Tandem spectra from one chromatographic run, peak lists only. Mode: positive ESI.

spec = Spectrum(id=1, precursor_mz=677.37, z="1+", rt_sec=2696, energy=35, mz=np.array([347.15,365.18,421.20,515.37,516.36,517.40]), intensity=np.array([0.03,0.07,0.03,1.00,0.25,0.01]))

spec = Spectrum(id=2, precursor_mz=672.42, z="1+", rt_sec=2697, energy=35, mz=np.array([313.36,331.08,475.19,492.65,626.57,636.76,637.36,652.36,654.11,654.82]), intensity=np.array([0.29,1.00,0.66,0.84,0.02,0.07,0.39,0.02,0.08,0.35]))

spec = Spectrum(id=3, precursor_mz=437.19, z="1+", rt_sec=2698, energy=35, mz=np.array([156.02,259.07,303.16,304.16,317.29,334.77,377.18,407.16,409.51,418.86]), intensity=np.array([0.03,0.02,1.00,0.13,0.04,0.02,0.05,0.09,0.03,0.03]))

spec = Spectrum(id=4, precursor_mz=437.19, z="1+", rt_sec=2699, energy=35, mz=np.array([156.91,243.26,303.19,304.19,334.90,347.90,377.14,391.25,407.32,421.11]), intensity=np.array([0.02,0.02,1.00,0.17,0.02,0.02,0.02,0.07,0.04,0.03]))

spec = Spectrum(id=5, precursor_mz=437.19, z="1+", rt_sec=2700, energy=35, mz=np.array([243.04,288.25,303.12,304.21,358.32,370.97,377.17,390.95,407.32,417.95]), intensity=np.array([0.05,0.01,1.00,0.22,0.02,0.01,0.02,0.03,0.05,0.03]))

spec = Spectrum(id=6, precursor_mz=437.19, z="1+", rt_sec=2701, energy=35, mz=np.array([242.87,259.12,260.28,303.10,304.37,377.17,385.46,393.89,407.01,409.17]), intensity=np.array([0.01,0.02,0.01,1.00,0.16,0.01,0.02,0.01,0.05,0.01]))

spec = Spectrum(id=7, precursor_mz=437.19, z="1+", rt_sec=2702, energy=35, mz=np.array([169.05,239.04,303.26,304.27,377.32,391.83,392.94,407.25,408.44,426.72]), intensity=np.array([0.04,0.06,1.00,0.13,0.07,0.03,0.03,0.06,0.06,0.03]))

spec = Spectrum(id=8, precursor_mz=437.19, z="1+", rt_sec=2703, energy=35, mz=np.array([231.06,259.14,291.31,303.13,304.12,319.19,376.97,378.19,407.36,426.84]), intensity=np.array([0.05,0.08,0.01,1.00,0.15,0.04,0.03,0.04,0.12,0.02]))

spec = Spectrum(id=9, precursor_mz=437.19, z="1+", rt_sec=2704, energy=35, mz=np.array([243.26,259.03,271.10,303.11,304.19,352.98,368.19,377.01,407.41,417.42]), intensity=np.array([0.03,0.04,0.04,1.00,0.20,0.02,0.03,0.02,0.09,0.02]))

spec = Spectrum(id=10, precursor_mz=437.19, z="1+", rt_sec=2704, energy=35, mz=np.array([158.10,270.39,303.14,304.12,307.17,377.23,400.83,407.21,408.48,419.37]), intensity=np.array([0.02,0.03,1.00,0.10,0.03,0.02,0.05,0.08,0.04,0.04]))

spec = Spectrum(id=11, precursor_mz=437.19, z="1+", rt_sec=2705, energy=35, mz=np.array([243.20,259.30,303.18,304.21,332.07,349.31,377.16,391.38,407.32,418.78]), intensity=np.array([0.04,0.03,1.00,0.19,0.02,0.05,0.08,0.04,0.04,0.02]))

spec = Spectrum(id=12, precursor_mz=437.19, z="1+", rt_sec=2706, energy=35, mz=np.array([146.87,169.14,259.24,303.16,304.12,373.14,378.43,407.33,410.49,427.28]), intensity=np.array([0.02,0.02,0.03,1.00,0.14,0.02,0.02,0.04,0.03,0.03]))

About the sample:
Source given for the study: Arabidopsis thaliana
Mass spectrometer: LTQ-FT (Thermo Fisher Scientific)
Sample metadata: organism: Arabidopsis thaliana; tissue: culture cell; ecotype: T87
Study: Arabidopsis thaliana T87 culture cell metabolite analysis
Repository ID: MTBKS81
